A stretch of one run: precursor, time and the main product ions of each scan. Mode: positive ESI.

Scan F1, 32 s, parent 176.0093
146.007	4%
125.012	7%
116.006	21%
107.000	7%
104.015	36%
99.004	5%
96.007	6%
95.009	100%
86.993	17%
86.004	49%
72.992	4%

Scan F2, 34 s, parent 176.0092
125.012	10%
116.006	43%
109.988	8%
108.009	6%
107.996	5%
105.014	8%
104.012	44%
103.992	5%
97.009	14%
96.013	7%
95.010	100%
92.915	5%
90.004	4%
86.994	13%
86.004	57%
77.989	11%
76.996	7%
72.988	4%

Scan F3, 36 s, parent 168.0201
140.990	9%
138.991	20%
137.011	11%
129.013	14%
123.010	12%
118.019	14%
111.005	18%
110.006	15%
109.012	40%
108.082	6%
108.017	100%
104.015	8%
102.968	11%
102.083	8%
101.995	62%
101.008	40%
100.996	36%
100.001	57%
99.014	14%
94.009	13%
92.993	40%
90.992	11%
83.986	16%
81.989	12%
78.011	16%

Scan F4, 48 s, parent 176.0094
146.008	6%
137.007	4%
120.000	5%
116.005	18%
104.014	48%
95.009	100%
87.999	5%
86.003	11%
85.975	7%
76.999	5%

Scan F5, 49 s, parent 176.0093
146.009	14%
136.998	5%
134.981	6%
125.021	9%
124.955	5%
117.999	12%
116.005	45%
111.868	5%
108.005	4%
104.017	41%
95.998	16%
95.008	100%
87.028	8%
86.992	37%
86.002	47%
79.948	5%
77.000	23%

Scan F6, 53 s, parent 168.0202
158.981	21%
155.022	28%
151.999	33%
140.977	14%
138.012	39%
131.852	14%
122.976	24%
120.983	26%
117.023	18%
113.003	19%
112.012	16%
111.005	23%
110.013	20%
109.011	47%
108.017	100%
106.903	16%
102.972	22%
102.001	39%
101.000	52%
100.003	95%
99.012	21%
92.994	52%
91.984	16%
78.015	10%

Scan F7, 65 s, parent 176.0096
155.014	4%
146.010	18%
125.010	8%
122.968	4%
116.006	35%
109.988	5%
108.012	5%
107.991	5%
104.013	32%
99.007	7%
98.073	4%
95.997	7%
95.009	100%
86.990	9%
86.932	4%
86.003	25%
76.996	4%
74.977	4%

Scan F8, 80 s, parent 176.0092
146.003	22%
125.011	12%
116.007	32%
115.948	5%
107.000	16%
104.013	31%
100.981	9%
98.991	7%
95.009	100%
89.918	7%
87.930	5%
86.992	35%
86.002	33%
77.987	4%
76.999	15%
76.106	4%

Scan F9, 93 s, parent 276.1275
198.113	42%
181.086	23%
155.057	8%
152.108	10%
137.097	8%
127.039	9%
125.023	100%

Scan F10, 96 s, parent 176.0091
170.999	4%
146.005	6%
125.012	20%
116.998	10%
116.006	23%
110.989	6%
104.015	36%
95.995	10%
95.009	100%
94.946	5%
90.000	5%
87.995	12%
86.993	18%
86.003	55%
79.985	6%
79.021	5%
77.994	11%
76.998	18%

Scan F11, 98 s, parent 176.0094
156.980	5%
146.006	7%
136.956	4%
120.964	4%
116.004	39%
109.963	7%
107.990	7%
106.992	8%
105.015	7%
104.013	61%
100.983	8%
97.000	7%
96.048	5%
95.997	12%
95.010	100%
91.876	7%
88.001	6%
86.991	12%
86.005	61%
79.052	10%
76.997	7%

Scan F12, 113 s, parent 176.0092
173.951	6%
146.010	6%
125.010	25%
119.994	11%
118.950	9%
116.005	57%
108.991	8%
107.000	10%
104.014	39%
99.955	4%
97.996	6%
95.924	6%
95.009	100%
94.980	6%
89.924	7%
87.995	6%
86.975	5%
86.005	38%
77.986	11%
72.990	6%

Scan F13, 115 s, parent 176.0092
146.005	24%
137.003	4%
125.009	11%
116.008	21%
113.020	4%
109.989	6%
107.054	4%
106.998	21%
104.015	33%
102.950	7%
96.997	5%
95.998	4%
95.009	100%
88.052	4%
86.992	6%
86.003	40%
78.995	4%
76.997	5%
72.990	4%

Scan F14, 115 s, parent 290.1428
213.134	5%
212.128	55%
196.106	6%
195.102	100%
167.126	6%
166.123	24%
153.053	4%
140.047	8%
127.039	24%
125.023	65%
124.079	5%
122.061	5%
110.061	8%
91.053	5%

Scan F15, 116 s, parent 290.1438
212.128	41%
196.102	9%
195.102	100%
166.123	15%
153.053	10%
151.113	4%
140.046	7%
127.037	28%
126.028	7%
125.023	94%
119.085	5%
111.043	8%
110.066	7%
109.052	5%
108.046	5%
97.064	12%
95.050	4%
91.053	5%
79.022	4%

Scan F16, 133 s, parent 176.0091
146.004	9%
137.928	6%
116.005	20%
107.003	9%
104.014	19%
95.999	16%
95.106	5%
95.008	100%
86.994	22%
86.003	58%
76.999	4%

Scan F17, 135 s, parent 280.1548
280.155	12%
268.057	6%
249.135	10%
248.125	100%
237.199	8%
231.104	30%
221.014	9%
216.174	13%
215.071	8%
205.075	27%
203.110	12%
201.049	7%
190.062	5%
189.055	24%
188.083	10%
187.034	9%
184.132	9%
179.158	14%
177.059	18%
176.073	32%
164.061	13%
161.078	7%
151.917	11%
151.122	16%
151.070	8%
148.074	15%
146.048	15%
145.067	12%
145.030	7%
130.082	11%
121.028	7%
118.038	10%
116.066	7%
110.066	14%
93.045	14%

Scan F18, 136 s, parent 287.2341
287.237	6%
255.102	10%
254.105	17%
237.093	14%
219.089	12%
218.082	26%
201.080	10%
170.192	51%
159.058	12%
151.057	5%
151.029	10%
149.047	9%
143.164	10%
142.160	100%
133.048	21%
132.080	6%
132.044	44%
131.009	8%
122.061	14%
121.048	6%
120.045	17%
106.036	22%

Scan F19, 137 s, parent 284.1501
277.178	8%
252.167	12%
224.127	29%
206.049	9%
189.017	9%
181.084	34%
166.135	8%
146.059	10%
132.045	11%
126.027	9%
125.023	100%
105.040	8%
103.055	12%
87.906	5%

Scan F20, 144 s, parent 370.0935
370.091	100%
356.070	8%
355.069	42%
285.071	6%
284.065	33%
283.060	29%
282.051	3%
271.061	5%
268.067	6%
267.063	29%
258.050	4%
241.048	3%

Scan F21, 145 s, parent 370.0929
370.092	100%
356.070	10%
355.068	46%
285.069	8%
284.066	43%
283.060	40%
282.049	3%
271.058	5%
269.033	2%
268.069	9%
267.064	36%
266.058	2%
258.051	5%
241.050	3%

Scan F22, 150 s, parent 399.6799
383.121	15%
353.177	12%
352.856	11%
328.108	9%
310.100	26%
274.119	20%
273.112	100%
266.093	11%
254.038	7%
237.068	10%
232.069	8%
226.083	7%
223.229	10%
223.070	18%
221.055	55%
212.131	7%
208.134	13%
204.051	10%
204.028	11%
203.996	9%
200.995	8%
195.101	8%
195.023	8%
193.059	16%
184.067	15%
169.118	9%
166.123	14%
152.072	13%
149.059	8%
134.013	15%
125.024	82%
124.041	11%
105.045	7%
97.991	12%
97.056	14%
97.024	10%

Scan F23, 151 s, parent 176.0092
146.007	7%
138.977	9%
125.009	12%
118.000	7%
116.006	58%
108.012	7%
106.999	21%
104.015	48%
97.995	6%
97.053	4%
96.004	17%
95.008	100%
90.975	10%
87.999	8%
86.991	5%
86.003	68%
80.012	5%
77.976	11%
76.997	7%
74.973	4%

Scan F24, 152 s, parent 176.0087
116.005	12%
106.999	6%
104.014	30%
97.878	4%
95.008	100%
86.994	7%
86.003	32%
77.983	4%
76.999	7%

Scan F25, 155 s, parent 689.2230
671.211	4%
654.217	6%
653.203	5%
509.182	20%
492.171	6%
491.176	35%
473.163	18%
449.164	5%
445.166	12%
427.157	5%
381.126	7%
291.117	5%
164.041	13%
163.039	100%
145.028	19%
135.043	18%

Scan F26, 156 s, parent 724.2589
671.215	5%
653.196	12%
510.173	8%
509.182	17%
491.170	38%
473.160	22%
455.151	8%
449.160	6%
446.167	6%
445.163	15%
427.157	7%
399.157	4%
367.124	4%
315.105	4%
164.042	8%
163.039	100%
145.030	4%
139.034	4%
135.043	12%

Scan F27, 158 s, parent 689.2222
689.231	8%
671.226	10%
582.074	8%
509.181	10%
505.085	9%
491.175	10%
455.089	8%
431.144	11%
407.153	9%
391.008	11%
357.200	14%
355.198	17%
313.078	9%
303.159	11%
282.125	10%
265.156	13%
248.146	10%
233.077	10%
229.103	9%
223.229	14%
215.076	12%
205.196	13%
201.090	8%
194.025	9%
187.106	8%
185.107	10%
175.111	9%
168.071	10%
163.038	100%
151.046	9%
145.039	11%
138.103	8%
135.042	12%
125.023	12%
117.030	14%
93.068	8%

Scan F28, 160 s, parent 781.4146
356.192	18%
355.190	100%
338.182	18%
337.179	76%
241.121	5%
227.142	11%
213.129	6%
173.097	5%

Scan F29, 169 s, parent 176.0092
152.995	6%
146.004	22%
138.979	5%
136.998	5%
136.954	5%
125.008	8%
116.005	51%
107.938	8%
104.013	54%
100.981	5%
99.006	6%
95.998	18%
95.105	6%
95.009	100%
94.988	8%
86.993	5%
86.004	33%
78.992	5%
76.999	5%

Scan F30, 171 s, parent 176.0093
146.007	4%
125.011	9%
116.005	12%
109.075	5%
107.001	9%
104.013	58%
96.000	10%
95.009	100%
86.004	46%
77.988	4%
76.999	5%

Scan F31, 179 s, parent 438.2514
372.190	13%
371.187	35%
354.180	17%
353.175	100%
269.117	10%
255.143	6%
242.123	5%
241.122	21%
217.083	6%
200.082	5%
199.074	9%
171.080	13%
143.087	9%

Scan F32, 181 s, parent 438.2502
371.188	29%
354.173	24%
353.177	100%
336.175	5%
336.068	4%
287.126	7%
269.120	10%
263.126	6%
257.123	8%
242.124	6%
241.120	27%
231.086	4%
218.090	5%
217.084	26%
213.128	5%
210.103	5%
199.077	20%
198.100	5%
173.096	9%
157.103	6%
157.070	5%
151.036	7%
143.086	11%
129.073	11%
83.049	7%

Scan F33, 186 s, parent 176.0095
125.012	4%
116.005	31%
104.014	22%
98.036	5%
95.998	15%
95.010	100%
86.992	22%
86.002	49%
76.995	12%
72.990	9%

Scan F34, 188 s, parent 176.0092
146.006	8%
118.002	6%
116.006	27%
104.016	21%
95.999	13%
95.009	100%
88.080	5%
86.993	8%
86.003	32%
76.995	6%
74.101	5%

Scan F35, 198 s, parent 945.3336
909.319	18%
691.156	31%
674.150	44%
673.151	100%
656.135	36%
655.139	70%
638.133	21%
637.134	15%
553.085	30%
530.103	12%
511.133	12%
511.090	42%
493.082	30%
483.096	19%
465.091	26%
447.072	14%
439.104	19%
428.039	12%
427.041	18%
409.019	28%
381.033	43%
375.098	12%
357.024	12%
355.052	15%
303.091	36%
275.098	13%
264.096	20%
263.094	26%
237.192	13%
237.078	39%
219.178	23%
219.063	41%
219.033	23%
139.112	45%
121.107	16%
97.103	18%

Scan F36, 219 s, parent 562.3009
460.246	9%
459.234	70%
277.141	5%
259.129	6%
224.101	7%
223.095	100%
209.082	13%
206.088	11%
205.084	78%
191.066	9%
187.073	5%
163.073	12%
163.037	8%
87.044	5%

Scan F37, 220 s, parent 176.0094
146.006	10%
137.007	10%
125.008	7%
116.969	4%
116.005	16%
104.015	40%
102.955	5%
96.003	7%
95.009	100%
86.992	10%
86.003	26%
77.988	8%

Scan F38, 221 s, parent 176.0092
146.007	24%
140.947	8%
138.966	7%
137.142	8%
125.009	9%
118.001	7%
116.007	37%
115.886	6%
104.014	56%
103.987	6%
97.994	6%
95.997	17%
95.008	100%
86.992	25%
86.001	27%
85.971	6%
79.021	7%
77.986	5%
76.997	9%
74.975	7%

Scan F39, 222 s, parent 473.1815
329.103	6%
265.112	5%
264.100	12%
263.092	91%
246.090	5%
245.081	100%
243.067	6%
237.109	10%
233.065	5%
231.062	5%
221.085	5%
221.050	26%
219.105	6%
217.087	20%
211.096	25%
207.028	29%
205.075	6%
204.034	7%
203.071	14%
203.029	29%
202.077	4%
199.086	7%
193.090	5%
191.146	7%
191.033	27%
189.092	6%
176.036	7%
175.038	42%
165.039	5%
162.033	5%
161.097	6%
155.037	12%
151.039	5%
147.044	49%
95.013	6%
71.046	4%

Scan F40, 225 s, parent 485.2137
485.213	100%
468.212	4%
467.212	7%
438.707	6%
373.199	6%
329.158	4%
316.169	6%
305.132	4%
300.134	6%
288.129	17%
287.125	80%
283.135	5%
263.142	5%
263.075	4%
221.080	8%
220.070	7%
216.226	4%
215.066	4%
205.067	3%
199.077	4%
189.095	4%
177.089	5%
149.099	7%
128.143	4%

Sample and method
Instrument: Maxis II HD Bruker q-TOF
Preparation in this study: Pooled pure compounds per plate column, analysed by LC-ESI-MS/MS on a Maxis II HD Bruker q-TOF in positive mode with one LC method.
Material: N-[1-(4-methoxy-6-oxopyran-2-yl)-2-methylbutyl]acetamide
Run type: standard
Title: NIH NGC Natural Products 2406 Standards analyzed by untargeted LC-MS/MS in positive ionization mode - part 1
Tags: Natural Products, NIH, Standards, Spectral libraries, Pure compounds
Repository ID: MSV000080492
